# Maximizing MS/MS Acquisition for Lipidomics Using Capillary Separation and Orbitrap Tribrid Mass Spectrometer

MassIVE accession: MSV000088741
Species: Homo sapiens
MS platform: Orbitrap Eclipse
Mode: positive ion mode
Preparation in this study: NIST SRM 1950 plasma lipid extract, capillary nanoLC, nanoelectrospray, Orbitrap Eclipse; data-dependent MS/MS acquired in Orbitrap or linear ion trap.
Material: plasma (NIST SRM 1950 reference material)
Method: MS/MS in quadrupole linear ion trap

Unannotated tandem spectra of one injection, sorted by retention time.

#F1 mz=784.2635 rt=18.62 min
• 86.096=17
• 95.048=6
• 109.084=5
• 125.041=6
• 142.914=5
• 147.088=4
• 156.163=4
• 164.996=6
• 184.012=100
• 185.081=13
• 215.208=5
• 243.058=5
• 263.175=4
• 264.239=5
• 267.229=17
• 268.285=15
• 271.764=5
• 283.342=5
• 289.311=8
• 292.286=5
• 306.073=7
• 307.270=7
• 310.379=9
• 310.916=6
• 311.323=13
• 340.401=5
• 363.267=5
• 377.315=7
• 493.383=5
• 598.385=6
• 635.922=6
• 644.306=8
• 698.603=6
• 738.538=6
• 755.358=5
• 767.281=8

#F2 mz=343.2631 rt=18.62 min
• 54.922=27
• 56.951=40
• 69.022=19
• 71.043=20
• 73.038=50
• 81.046=35
• 85.085=18
• 91.008=55
• 101.088=33
• 105.017=47
• 109.149=37
• 111.100=32
• 115.105=29
• 119.004=18
• 121.052=28
• 133.115=24
• 135.026=29
• 147.093=27
• 149.131=27
• 158.991=20
• 161.064=39
• 163.065=100
• 173.090=22
• 175.044=21
• 185.094=18
• 187.205=29
• 189.224=18
• 201.168=26
• 215.260=25
• 247.129=18
• 269.206=25
• 283.096=17
• 287.123=22
• 293.258=19
• 325.284=55
• 326.917=20

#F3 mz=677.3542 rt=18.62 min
• 184.144=16
• 202.820=7
• 277.276=4
• 335.069=7
• 356.803=8
• 365.193=4
• 384.946=7
• 398.674=8
• 399.860=8
• 400.742=4
• 426.756=28
• 439.740=6
• 442.191=6
• 468.761=22
• 469.091=5
• 483.743=6
• 484.226=4
• 505.370=5
• 510.998=12
• 512.848=4
• 517.469=4
• 526.003=12
• 536.405=6
• 552.921=11
• 579.199=6
• 584.963=6
• 616.884=5
• 617.541=91
• 618.255=4
• 621.402=15
• 623.535=4
• 635.412=100
• 635.876=4
• 639.456=4
• 659.461=8

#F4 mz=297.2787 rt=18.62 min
• 54.931=43
• 56.987=42
• 66.984=10
• 69.043=25
• 71.004=20
• 72.953=24
• 75.079=7
• 79.091=8
• 81.092=33
• 83.076=32
• 85.067=12
• 90.996=21
• 93.063=12
• 95.070=20
• 107.061=12
• 109.050=18
• 111.081=18
• 121.097=11
• 133.079=19
• 145.107=7
• 157.026=9
• 159.085=10
• 171.014=8
• 173.062=9
• 185.059=9
• 209.072=7
• 213.194=11
• 223.264=6
• 225.015=40
• 225.983=20
• 227.036=100
• 228.970=20
• 241.166=16
• 279.201=34
• 281.037=24
• 283.016=25

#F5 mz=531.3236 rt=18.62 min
• 104.071=5
• 105.104=2
• 119.066=5
• 184.086=5
• 185.129=2
• 186.036=2
• 212.990=2
• 251.023=1
• 269.035=2
• 307.151=8
• 363.141=39
• 419.245=100
• 420.211=1
• 474.771=2
• 475.298=52
• 513.410=3

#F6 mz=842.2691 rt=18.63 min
• 108.051=25
• 183.929=63
• 249.107=28
• 291.233=100
• 292.220=95
• 328.120=35
• 350.977=28
• 369.012=22
• 430.254=27
• 467.284=28
• 484.745=26
• 497.665=31
• 511.421=25
• 528.398=22
• 562.245=22
• 585.031=57
• 599.121=40
• 601.082=33
• 620.908=27
• 656.211=37
• 668.323=22
• 671.140=31
• 685.138=50
• 687.319=28
• 701.227=51
• 703.316=32
• 712.376=34
• 727.060=40
• 738.307=25
• 741.198=30
• 755.258=37
• 768.045=27
• 769.257=44
• 783.381=33
• 796.867=25
• 825.497=78

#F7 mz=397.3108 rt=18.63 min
• 57.073=82
• 66.979=18
• 69.014=30
• 70.962=35
• 81.024=83
• 83.077=54
• 85.103=34
• 89.101=18
• 95.029=55
• 97.090=65
• 107.042=24
• 109.093=51
• 110.983=23
• 119.088=100
• 121.100=25
• 123.051=32
• 133.052=25
• 135.007=16
• 137.166=32
• 147.077=16
• 155.133=23
• 165.026=30
• 174.997=30
• 179.007=25
• 181.109=23
• 189.085=21
• 193.109=16
• 245.189=26
• 285.180=47
• 299.221=18
• 315.163=15
• 333.178=19
• 341.211=92
• 351.189=17
• 361.214=20
• 379.423=46

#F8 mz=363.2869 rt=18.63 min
• 56.983=41
• 68.982=5
• 71.051=3
• 81.019=7
• 84.114=3
• 85.045=4
• 95.044=6
• 101.956=6
• 107.140=3
• 109.099=5
• 111.037=2
• 121.111=5
• 123.101=16
• 133.055=3
• 135.165=4
• 137.146=2
• 143.005=3
• 144.991=2
• 149.092=58
• 158.893=3
• 163.032=4
• 193.148=2
• 195.015=3
• 202.026=7
• 203.101=2
• 209.055=2
• 216.074=4
• 251.012=64
• 285.173=3
• 289.139=3
• 303.069=3
• 307.180=36
• 317.135=2
• 335.260=3
• 345.351=7
• 363.282=100

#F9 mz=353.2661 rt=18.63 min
• 54.942=28
• 57.016=100
• 69.022=89
• 71.068=51
• 81.073=72
• 83.091=60
• 85.088=47
• 86.003=21
• 94.960=96
• 97.066=63
• 99.106=80
• 101.068=20
• 109.092=78
• 111.097=55
• 123.107=49
• 133.102=19
• 137.114=18
• 143.079=16
• 146.903=17
• 149.053=24
• 151.175=28
• 159.132=24
• 163.103=22
• 165.126=23
• 167.014=35
• 185.076=17
• 202.035=19
• 208.986=17
• 223.115=18
• 241.092=28
• 265.101=29
• 293.256=33
• 295.079=16
• 297.159=90
• 325.342=17
• 335.188=56

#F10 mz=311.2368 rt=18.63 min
• 54.993=5
• 57.011=18
• 69.010=10
• 71.058=9
• 72.046=2
• 73.067=17
• 80.993=8
• 83.055=10
• 91.083=15
• 95.111=11
• 97.107=10
• 109.039=7
• 111.109=6
• 121.061=3
• 123.071=3
• 125.063=3
• 135.122=3
• 149.013=5
• 158.990=3
• 161.089=4
• 163.085=4
• 167.052=2
• 171.127=3
• 175.146=3
• 183.130=3
• 187.152=3
• 197.072=2
• 199.161=4
• 211.152=2
• 221.093=75
• 223.147=3
• 225.030=41
• 227.078=10
• 239.040=100
• 254.976=3
• 293.266=11

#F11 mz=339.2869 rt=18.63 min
• 54.955=10
• 56.977=39
• 66.981=9
• 68.953=26
• 71.003=18
• 79.046=7
• 81.045=16
• 83.043=22
• 85.103=16
• 93.060=4
• 95.058=26
• 97.112=23
• 107.044=4
• 111.078=13
• 113.096=5
• 121.157=9
• 123.157=10
• 125.098=6
• 133.021=8
• 135.129=11
• 137.169=7
• 139.105=4
• 143.039=5
• 147.069=6
• 149.074=6
• 150.982=4
• 153.175=3
• 165.164=3
• 175.053=7
• 181.173=3
• 215.145=3
• 227.078=8
• 247.301=3
• 265.164=17
• 283.175=100
• 321.225=15

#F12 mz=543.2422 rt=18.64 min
• 88.067=9
• 94.964=5
• 104.127=35
• 105.042=6
• 123.085=9
• 142.020=5
• 142.900=5
• 146.999=9
• 149.100=5
• 183.966=10
• 227.848=5
• 283.937=5
• 301.210=8
• 340.218=9
• 341.212=7
• 342.366=11
• 343.298=6
• 356.807=11
• 375.097=10
• 380.689=4
• 384.979=12
• 413.372=4
• 426.285=4
• 429.163=4
• 431.269=59
• 431.789=6
• 441.465=7
• 469.220=20
• 469.740=5
• 473.231=23
• 483.126=6
• 484.300=52
• 487.380=100
• 510.267=4
• 515.348=5
• 525.281=47

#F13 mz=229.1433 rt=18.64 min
• 42.930=18
• 54.932=57
• 56.904=100
• 67.001=30
• 69.099=63
• 71.096=58
• 73.008=11
• 81.047=35
• 83.063=49
• 85.112=33
• 88.023=33
• 89.090=18
• 95.078=68
• 97.055=18
• 100.077=65
• 101.049=11
• 105.006=26
• 108.089=72
• 110.963=20
• 114.057=33
• 115.015=28
• 119.121=11
• 123.128=15
• 131.063=12
• 133.169=15
• 145.025=28
• 147.065=17
• 150.950=37
• 159.037=20
• 169.065=17
• 173.076=26
• 183.106=20
• 187.040=13
• 201.086=13
• 211.144=15
• 212.101=9

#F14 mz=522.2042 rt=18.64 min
• 60.028=1
• 61.943=1
• 86.058=5
• 104.083=66
• 123.052=1
• 149.031=1
• 184.004=100
• 185.041=2
• 216.090=1
• 258.065=2
• 339.317=3
• 341.048=2
• 358.976=8
• 429.135=5
• 445.233=1
• 504.374=16

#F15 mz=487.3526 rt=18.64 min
• 56.932=3
• 59.921=2
• 61.994=7
• 69.089=3
• 81.091=3
• 92.922=3
• 95.095=5
• 97.022=4
• 109.107=5
• 111.046=3
• 119.137=2
• 121.020=5
• 123.111=7
• 137.107=5
• 147.057=6
• 154.993=5
• 163.075=3
• 164.892=4
• 174.065=3
• 175.104=3
• 197.945=2
• 203.034=9
• 272.214=4
• 291.237=3
• 315.265=10
• 319.175=3
• 341.193=6
• 346.375=100
• 354.332=2
• 375.299=3
• 430.273=3
• 430.836=2
• 431.251=16
• 451.499=3
• 469.198=5
• 469.545=5

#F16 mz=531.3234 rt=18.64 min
• 73.957=2
• 95.048=2
• 102.118=3
• 104.095=9
• 119.038=5
• 120.117=2
• 123.084=2
• 133.008=2
• 159.086=2
• 183.988=3
• 185.076=2
• 186.090=2
• 213.029=2
• 269.167=3
• 270.102=2
• 297.121=2
• 307.104=5
• 308.139=6
• 327.298=2
• 347.064=2
• 363.148=17
• 364.156=35
• 383.264=2
• 395.324=3
• 403.328=12
• 419.168=35
• 420.182=100
• 458.926=2
• 459.300=12
• 460.906=2
• 473.337=8
• 475.237=7
• 476.326=59
• 497.361=6
• 514.350=3
• 515.277=10

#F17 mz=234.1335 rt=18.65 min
• 55.030=13
• 56.951=10
• 57.903=2
• 58.898=2
• 68.891=3
• 71.042=6
• 81.105=4
• 83.055=13
• 89.084=8
• 90.936=2
• 92.010=2
• 93.066=3
• 94.987=2
• 101.013=16
• 105.930=3
• 107.138=2
• 109.147=2
• 111.057=47
• 114.033=3
• 121.048=4
• 122.061=5
• 128.865=8
• 144.976=3
• 146.999=10
• 151.938=3
• 155.070=62
• 173.084=100
• 178.032=4
• 179.021=2
• 192.032=6
• 199.141=8
• 204.975=2
• 205.988=3
• 216.214=5
• 217.088=88
• 218.884=2

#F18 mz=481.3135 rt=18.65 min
• 56.944=10
• 68.979=8
• 71.020=7
• 74.061=5
• 85.069=7
• 86.073=9
• 89.002=35
• 95.085=14
• 100.093=9
• 104.134=100
• 109.063=10
• 123.102=7
• 133.039=34
• 142.093=8
• 150.932=5
• 169.095=6
• 177.128=9
• 184.091=52
• 223.155=6
• 283.139=34
• 303.243=5
• 310.332=6
• 313.278=7
• 340.261=5
• 341.301=66
• 341.711=7
• 366.240=15
• 370.179=5
• 422.255=38
• 426.162=10
• 429.307=5
• 436.401=5
• 446.420=9
• 447.307=10
• 464.271=16
• 465.344=13

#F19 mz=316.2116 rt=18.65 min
• 54.941=10
• 56.979=25
• 69.069=12
• 71.030=14
• 80.986=24
• 82.062=11
• 83.053=9
• 91.026=8
• 92.015=7
• 95.099=15
• 97.049=9
• 102.116=36
• 108.992=9
• 111.085=7
• 121.079=14
• 122.083=8
• 123.120=24
• 139.090=14
• 140.099=14
• 148.876=9
• 150.005=11
• 158.981=18
• 160.047=6
• 173.996=6
• 175.940=23
• 184.078=7
• 186.203=6
• 188.099=10
• 203.077=7
• 204.177=13
• 216.097=100
• 226.036=10
• 227.051=7
• 253.145=8
• 260.149=9
• 298.341=7

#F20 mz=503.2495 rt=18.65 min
• 84.929=11
• 88.054=22
• 89.108=16
• 95.013=13
• 97.090=14
• 121.049=18
• 132.984=12
• 149.024=27
• 158.973=16
• 165.021=16
• 167.064=25
• 215.176=14
• 216.158=17
• 220.985=12
• 255.116=16
• 298.859=42
• 299.199=46
• 314.215=13
• 328.127=14
• 337.038=70
• 339.112=26
• 344.884=10
• 345.382=10
• 354.343=69
• 358.841=10
• 391.381=16
• 403.137=20
• 414.853=22
• 415.274=10
• 419.177=69
• 421.123=48
• 443.283=32
• 447.223=28
• 447.668=12
• 468.336=78
• 485.379=100

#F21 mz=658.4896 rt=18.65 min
• 80.958=5
• 89.062=23
• 95.123=15
• 97.066=5
• 108.999=15
• 125.165=10
• 133.122=12
• 151.011=5
• 156.988=6
• 171.021=7
• 172.983=4
• 175.111=8
• 184.083=11
• 189.128=10
• 213.093=38
• 227.207=56
• 313.095=5
• 367.170=48
• 371.292=9
• 375.972=12
• 385.141=100
• 419.890=10
• 425.319=9
• 439.268=6
• 439.657=4
• 453.439=34
• 467.168=19
• 467.513=12
• 469.323=21
• 481.514=4
• 483.298=57
• 534.699=8
• 598.324=4
• 623.548=65
• 641.530=6
• 658.482=51

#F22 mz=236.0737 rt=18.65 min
• 55.933=13
• 56.897=29
• 57.966=9
• 58.912=5
• 70.903=2
• 77.072=10
• 81.049=4
• 95.132=49
• 101.063=2
• 102.067=6
• 104.031=18
• 105.022=12
• 107.036=4
• 108.914=1
• 114.985=2
• 121.009=4
• 124.028=1
• 133.104=5
• 135.068=4
• 140.981=60
• 142.954=2
• 145.094=2
• 150.984=2
• 151.894=2
• 158.953=3
• 163.028=2
• 171.055=4
• 175.992=2
• 179.085=7
• 180.117=18
• 190.065=2
• 194.166=4
• 207.882=3
• 218.225=6
• 219.083=100
• 220.132=2

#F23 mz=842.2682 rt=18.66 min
• 81.086=24
• 82.921=12
• 109.096=12
• 120.973=15
• 123.839=12
• 142.911=10
• 150.985=16
• 184.134=49
• 235.111=59
• 266.128=34
• 280.233=22
• 293.196=84
• 308.224=43
• 323.139=56
• 338.882=12
• 352.234=21
• 481.095=11
• 487.309=14
• 509.834=11
• 512.071=13
• 552.196=11
• 570.759=15
• 571.833=74
• 572.222=100
• 585.934=11
• 595.913=12
• 599.881=17
• 642.160=10
• 656.052=25
• 661.462=53
• 697.935=14
• 700.177=30
• 728.182=47
• 756.258=42
• 826.187=22
• 826.668=11

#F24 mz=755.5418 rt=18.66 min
• 144.076=6
• 183.992=28
• 185.109=3
• 198.118=4
• 226.140=4
• 242.244=2
• 283.330=5
• 299.107=31
• 311.927=4
• 312.302=28
• 313.013=2
• 326.256=2
• 340.328=83
• 341.173=3
• 354.279=7
• 355.146=14
• 368.300=3
• 382.297=3
• 423.328=12
• 424.254=3
• 438.468=99
• 439.347=4
• 473.199=3
• 494.446=5
• 495.443=29
• 495.882=2
• 540.464=7
• 566.522=100
• 567.358=2
• 570.632=12
• 580.527=3
• 622.526=34
• 623.026=7
• 666.545=9
• 666.994=3
• 692.608=4

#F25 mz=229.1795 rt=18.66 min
• 55.019=19
• 56.926=28
• 67.020=11
• 68.973=22
• 71.020=16
• 73.056=3
• 81.027=11
• 83.021=10
• 89.084=3
• 92.975=3
• 95.079=21
• 97.094=4
• 100.070=100
• 100.957=4
• 105.034=7
• 107.056=3
• 108.043=22
• 109.125=13
• 111.129=3
• 114.145=14
• 115.042=8
• 119.117=4
• 121.128=4
• 123.113=4
• 137.052=4
• 141.036=6
• 145.137=8
• 150.988=11
• 154.998=6
• 158.989=5
• 169.012=4
• 173.015=13
• 183.003=8
• 187.098=7
• 201.082=5
• 210.990=6

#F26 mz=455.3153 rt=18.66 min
• 56.953=20
• 68.989=5
• 71.022=11
• 81.104=12
• 84.110=7
• 97.007=4
• 99.067=4
• 102.032=9
• 109.054=5
• 111.027=6
• 121.097=5
• 123.141=44
• 124.998=4
• 140.090=5
• 141.101=6
• 149.103=5
• 176.990=5
• 188.203=4
• 203.167=15
• 220.129=10
• 231.115=18
• 260.060=96
• 284.202=4
• 311.355=46
• 312.985=4
• 339.224=17
• 342.207=5
• 343.110=4
• 368.355=100
• 381.394=4
• 395.271=6
• 399.170=12
• 419.399=10
• 423.237=15
• 437.426=8
• 450.423=5

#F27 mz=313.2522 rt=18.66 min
• 57.015=4
• 71.102=2
• 81.090=1
• 85.094=1
• 91.028=100
• 99.072=3
• 149.006=46
• 223.096=1
• 225.109=2
• 241.087=2
• 257.171=1
• 295.211=2

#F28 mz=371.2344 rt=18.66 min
• 54.997=6
• 57.059=19
• 71.073=19
• 73.036=43
• 74.935=2
• 81.018=2
• 83.047=6
• 91.038=41
• 95.096=2
• 101.082=50
• 109.134=2
• 111.098=73
• 123.096=2
• 129.074=100
• 135.124=2
• 147.008=46
• 149.046=14
• 149.962=4
• 150.938=7
• 161.008=2
• 167.003=11
• 167.975=2
• 168.967=5
• 259.083=2
• 269.026=12
• 281.064=3
• 283.005=4
• 284.991=68
• 298.958=9
• 300.982=16
• 311.269=2
• 313.190=2
• 315.172=4
• 331.138=2
• 353.389=3
• 355.056=25

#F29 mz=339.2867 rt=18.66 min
• 54.892=7
• 56.982=32
• 69.002=17
• 71.027=10
• 73.104=5
• 73.943=11
• 81.056=12
• 83.090=16
• 84.061=11
• 85.068=9
• 88.078=79
• 96.132=5
• 97.084=15
• 98.972=6
• 100.042=9
• 100.984=5
• 102.045=56
• 109.096=9
• 111.017=7
• 123.143=8
• 133.083=7
• 134.003=5
• 148.997=12
• 161.089=6
• 164.152=12
• 177.081=16
• 182.181=5
• 210.140=9
• 221.166=5
• 249.103=6
• 266.072=18
• 267.273=6
• 283.271=100
• 283.998=25
• 284.326=23
• 322.260=12

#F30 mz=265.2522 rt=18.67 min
• 55.000=46
• 56.066=18
• 56.929=75
• 58.895=27
• 66.906=16
• 69.012=45
• 70.026=29
• 71.065=26
• 80.905=39
• 83.057=66
• 84.030=33
• 93.040=25
• 95.093=100
• 96.096=36
• 98.033=31
• 110.036=19
• 111.081=35
• 114.962=16
• 121.099=36
• 122.052=19
• 122.993=22
• 124.942=19
• 128.974=15
• 135.055=32
• 136.175=23
• 149.056=34
• 150.028=27
• 154.143=22
• 161.152=17
• 176.973=16
• 185.114=15
• 196.222=15
• 206.090=25
• 224.079=14
• 248.150=43
• 251.174=17
